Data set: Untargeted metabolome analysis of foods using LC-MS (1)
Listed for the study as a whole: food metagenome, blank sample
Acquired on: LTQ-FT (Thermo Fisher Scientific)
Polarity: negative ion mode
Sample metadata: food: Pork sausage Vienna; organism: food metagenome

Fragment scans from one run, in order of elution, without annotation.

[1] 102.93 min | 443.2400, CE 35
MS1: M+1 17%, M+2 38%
strong (>30%): 353.264 387.409 407.279
medium (5-30%): 162.827 178.956 237.044 311.185 319.390 335.290 337.323 345.418 355.301 371.347 381.101 383.196 389.168 392.406 399.432 405.366 409.417 423.330 424.310 425.392 426.167
weak (<5%): 171.024 230.984 233.151 241.036 259.318 269.060 285.286 321.338 327.084 359.306 391.193 415.339

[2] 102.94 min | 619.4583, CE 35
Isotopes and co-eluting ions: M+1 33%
strong (>30%): 601.550
medium (5-30%): 583.569 602.550
weak (<5%): 557.585 575.701

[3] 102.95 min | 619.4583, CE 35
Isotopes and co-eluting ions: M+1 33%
strong (>30%): 601.580 602.538
medium (5-30%): 583.567 584.569
weak (<5%): 557.572 575.624

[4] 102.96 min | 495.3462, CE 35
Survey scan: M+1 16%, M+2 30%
strong (>30%): 437.085 457.308 458.339 459.272 477.331 478.386
medium (5-30%): 241.003 242.984 279.041 349.783 361.047 383.321 385.388 420.211 423.228 425.448 431.216 433.500 435.373 437.735 445.750 447.049 448.897 450.474 451.392 460.444 476.344 479.396 480.214
weak (<5%): 229.067 241.896 275.215 358.233 377.222 391.360 426.323

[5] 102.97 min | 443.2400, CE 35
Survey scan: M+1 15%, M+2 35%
strong (>30%): 387.405 399.347 407.361 425.033
medium (5-30%): 149.102 179.051 196.949 253.262 254.950 257.211 259.278 261.298 271.206 273.254 295.221 297.071 299.362 311.320 313.097 319.316 335.347 337.276 339.260 353.270 355.299 374.341 384.029 385.335 389.352 391.423 392.216 396.211 397.220 423.057 425.740
weak (<5%): 388.388

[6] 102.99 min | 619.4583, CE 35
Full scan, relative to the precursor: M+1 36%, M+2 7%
strong (>30%): 601.624 602.579
medium (5-30%): 583.589
weak (<5%): 557.595 575.594 584.629

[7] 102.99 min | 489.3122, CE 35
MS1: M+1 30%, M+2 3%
strong (>30%): 243.122 342.279 454.233
medium (5-30%): 147.117 241.216 340.262 341.324 352.298 445.371 471.379
weak (<5%): 200.040 343.396 415.285 427.253 435.239 446.405 453.082 473.478

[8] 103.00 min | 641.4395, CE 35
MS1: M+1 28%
strong (>30%): 623.521
medium (5-30%): 597.594 624.537
weak (<5%): 387.419 579.547 598.680 605.686

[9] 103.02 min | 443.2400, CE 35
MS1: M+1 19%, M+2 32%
strong (>30%): 353.345 389.478 399.486 407.397 425.447
medium (5-30%): 150.134 178.976 185.165 207.253 245.141 259.278 291.138 300.971 307.383 335.350 337.276 339.237 341.259 355.257 367.360 369.875 371.292 378.404 380.314 381.274 383.455 384.392 388.400 391.428 392.261 398.363 400.218 401.301 414.078 415.349 424.349

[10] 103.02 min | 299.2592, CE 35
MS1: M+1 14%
strong (>30%): 253.242 281.203
medium (5-30%): 171.054 225.068 239.282 240.993 254.270 255.231 283.273 284.304
weak (<5%): 221.239 237.067 263.102

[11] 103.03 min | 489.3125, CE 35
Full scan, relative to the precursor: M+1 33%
strong (>30%): 243.076 342.300 454.308
medium (5-30%): 241.088 340.277 341.395 343.273 445.515 453.358 471.486
weak (<5%): 147.107 200.049 244.049 427.408 435.252 470.865 473.222

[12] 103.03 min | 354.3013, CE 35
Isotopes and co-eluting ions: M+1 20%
strong (>30%): 115.975 310.335
medium (5-30%): 336.223
weak (<5%): 239.257 335.278

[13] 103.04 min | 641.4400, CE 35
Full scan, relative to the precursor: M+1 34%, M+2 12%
strong (>30%): 623.523
medium (5-30%): 597.571 598.518 624.561
weak (<5%): 387.377 579.582 605.478 625.673

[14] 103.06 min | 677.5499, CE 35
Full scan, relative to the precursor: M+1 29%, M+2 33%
strong (>30%): 615.880 633.248 641.440 659.573
medium (5-30%): 281.267 326.131 353.362 354.332 357.373 397.483 419.483 421.267 461.336 471.163 493.659 521.375 529.852 540.477 541.088 543.861 557.259 577.650 581.320 591.591 603.636 616.872 619.596 623.300 631.007 634.044 639.756 647.780
weak (<5%): 346.053 476.503 631.674 645.804

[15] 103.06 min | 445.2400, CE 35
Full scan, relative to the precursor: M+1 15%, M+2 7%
strong (>30%): 383.387 401.471 427.436
medium (5-30%): 337.306 353.323 388.342 389.369 400.288 407.378 408.232 409.351 429.288
weak (<5%): 181.094 248.724 287.275 301.241 361.438 373.322 377.334 403.293 415.126 417.805 426.329

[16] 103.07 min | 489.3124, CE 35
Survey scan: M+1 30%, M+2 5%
strong (>30%): 243.057 342.295 454.134
medium (5-30%): 241.190 340.279 341.306 445.365 470.925 471.543
weak (<5%): 147.067 244.112 283.213 352.158 461.495 472.418

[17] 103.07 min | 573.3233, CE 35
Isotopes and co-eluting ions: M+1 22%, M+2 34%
strong (>30%): 519.460

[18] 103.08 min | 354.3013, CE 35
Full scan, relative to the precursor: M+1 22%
strong (>30%): 116.001 310.316
medium (5-30%): 336.335 337.397
weak (<5%): 259.212

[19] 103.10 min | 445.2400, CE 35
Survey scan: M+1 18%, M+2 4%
strong (>30%): 401.451
medium (5-30%): 353.400 388.246 389.281 400.418 407.358 409.210 426.847
weak (<5%): 179.105 190.098 205.257 259.302 273.858 275.072 303.266 305.210 354.291 355.252 371.289 377.382 381.329 382.954 384.699 387.364 391.401 408.357 410.317 417.211 428.465 430.202

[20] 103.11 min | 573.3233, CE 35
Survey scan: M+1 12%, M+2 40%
strong (>30%): 519.445
weak (<5%): 555.315

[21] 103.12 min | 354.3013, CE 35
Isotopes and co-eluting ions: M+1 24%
strong (>30%): 116.023 310.324
medium (5-30%): 335.201 336.290
weak (<5%): 199.016 254.186 337.266

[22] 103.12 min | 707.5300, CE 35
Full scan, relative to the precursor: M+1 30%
strong (>30%): 299.349 653.451
medium (5-30%): 639.431 644.867 649.498 661.493 671.056 673.885 679.544 689.163 689.879
weak (<5%): 231.102 265.166 423.287 447.346 465.308 485.707 490.680 493.110 495.130 507.560 520.355 535.285 578.001 587.485 607.558 626.639 633.735 635.222 642.893 645.873 646.787 663.206 669.480 672.596 690.596

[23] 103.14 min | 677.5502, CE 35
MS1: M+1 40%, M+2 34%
strong (>30%): 615.861 633.548 659.740
medium (5-30%): 295.154 297.299 299.227 309.133 353.657 354.426 359.238 381.683 384.114 385.231 392.174 411.225 443.133 466.146 507.370 589.759 591.030 591.892 592.988 593.840 610.209 613.434 615.142 619.520 621.534 623.566 630.970 631.713 632.388 639.242 640.612 641.456 658.659

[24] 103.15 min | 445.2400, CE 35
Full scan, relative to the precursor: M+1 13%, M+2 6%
strong (>30%): 383.390 401.495 427.378
medium (5-30%): 223.169 355.240 387.293 388.429 389.425 400.399 407.156 408.709 410.394 426.325
weak (<5%): 222.277 248.871 259.212 345.328 361.085 363.810 367.392 369.338 373.345 381.363 391.306 416.274

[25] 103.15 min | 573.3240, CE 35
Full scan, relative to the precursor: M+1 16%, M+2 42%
strong (>30%): 519.436
weak (<5%): 555.484

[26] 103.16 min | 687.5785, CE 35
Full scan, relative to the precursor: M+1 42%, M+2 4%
strong (>30%): 641.699

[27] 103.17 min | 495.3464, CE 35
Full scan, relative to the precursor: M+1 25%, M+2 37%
strong (>30%): 477.403
medium (5-30%): 423.326 430.998 437.483 451.223 457.252 458.220 459.210 476.490 478.384
weak (<5%): 247.227 283.257 325.379 341.154 384.424 385.352 432.890 449.043 450.177 452.444 467.260 479.383 480.348

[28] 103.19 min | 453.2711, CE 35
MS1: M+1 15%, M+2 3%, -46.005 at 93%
strong (>30%): 407.347 408.327
medium (5-30%): 200.915 435.135 436.081

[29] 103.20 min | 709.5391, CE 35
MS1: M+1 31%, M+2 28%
strong (>30%): 387.370
medium (5-30%): 653.478 655.345
weak (<5%): 637.542 665.583 673.414 690.755 691.693 693.333

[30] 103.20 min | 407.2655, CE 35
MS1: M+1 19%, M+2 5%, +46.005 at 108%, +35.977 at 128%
strong (>30%): 389.395 390.358

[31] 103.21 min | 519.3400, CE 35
strong (>30%): 475.403 501.414 502.422 503.450
medium (5-30%): 265.176 271.255 463.422 465.326 476.369 504.473
weak (<5%): 247.184 266.124 395.188 477.400 499.541

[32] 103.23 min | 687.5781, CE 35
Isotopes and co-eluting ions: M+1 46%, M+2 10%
strong (>30%): 641.690

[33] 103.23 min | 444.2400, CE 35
strong (>30%): 387.270 409.450
medium (5-30%): 267.200 338.204 353.264 381.330 388.254 399.352 400.425 407.347 408.311 410.310 411.398 416.468 425.474 426.267
weak (<5%): 162.923 201.125 207.805 225.189 234.893 253.167 292.097 295.290 308.319 354.377 355.293 356.876 359.825 365.358 375.409 385.199 391.398 397.212 415.315

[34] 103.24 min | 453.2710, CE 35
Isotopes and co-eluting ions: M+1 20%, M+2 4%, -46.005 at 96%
strong (>30%): 407.384 408.385
medium (5-30%): 200.830 435.157
weak (<5%): 436.253

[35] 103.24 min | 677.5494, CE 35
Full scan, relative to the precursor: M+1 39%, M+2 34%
strong (>30%): 615.611 616.489 633.644 634.550 642.606 659.734 660.729
medium (5-30%): 309.073 331.376 332.235 340.186 353.383 357.376 438.400 454.354 543.181 552.985 560.890 565.425 572.471 578.712 583.453 589.871 590.508 610.065 617.105 617.823 619.845 624.479 631.594 632.636 635.358 661.352 663.501
weak (<5%): 317.017 439.381

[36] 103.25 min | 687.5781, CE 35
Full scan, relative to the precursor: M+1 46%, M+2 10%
strong (>30%): 642.012 642.836
medium (5-30%): 670.234
weak (<5%): 565.596 644.433 646.084 652.678

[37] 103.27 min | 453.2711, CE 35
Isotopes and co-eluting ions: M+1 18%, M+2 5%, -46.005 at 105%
strong (>30%): 407.306
weak (<5%): 435.009

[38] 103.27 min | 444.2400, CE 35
strong (>30%): 409.375 425.466
medium (5-30%): 353.312 369.176 383.345 384.435 388.377 389.474 391.459 392.085 399.348 400.493 407.364 408.262 410.406 411.420 430.516
weak (<5%): 176.076 178.845 207.856 313.752 314.390 325.073 356.215 358.432 382.444 390.176 393.410 395.715 401.423 415.294 416.496 426.418 427.328

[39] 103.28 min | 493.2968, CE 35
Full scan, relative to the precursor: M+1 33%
strong (>30%): 245.165 247.138 475.431
medium (5-30%): 246.107 339.321 356.318 357.271 382.389 383.387 449.510 455.271 456.304 457.221 458.182 476.454
weak (<5%): 219.168 248.214 423.285 434.365 447.516 448.657 450.421 474.195 477.381

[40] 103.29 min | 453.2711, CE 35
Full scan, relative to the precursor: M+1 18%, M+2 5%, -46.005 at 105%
strong (>30%): 407.346 408.330
medium (5-30%): 200.876 435.182
weak (<5%): 436.121
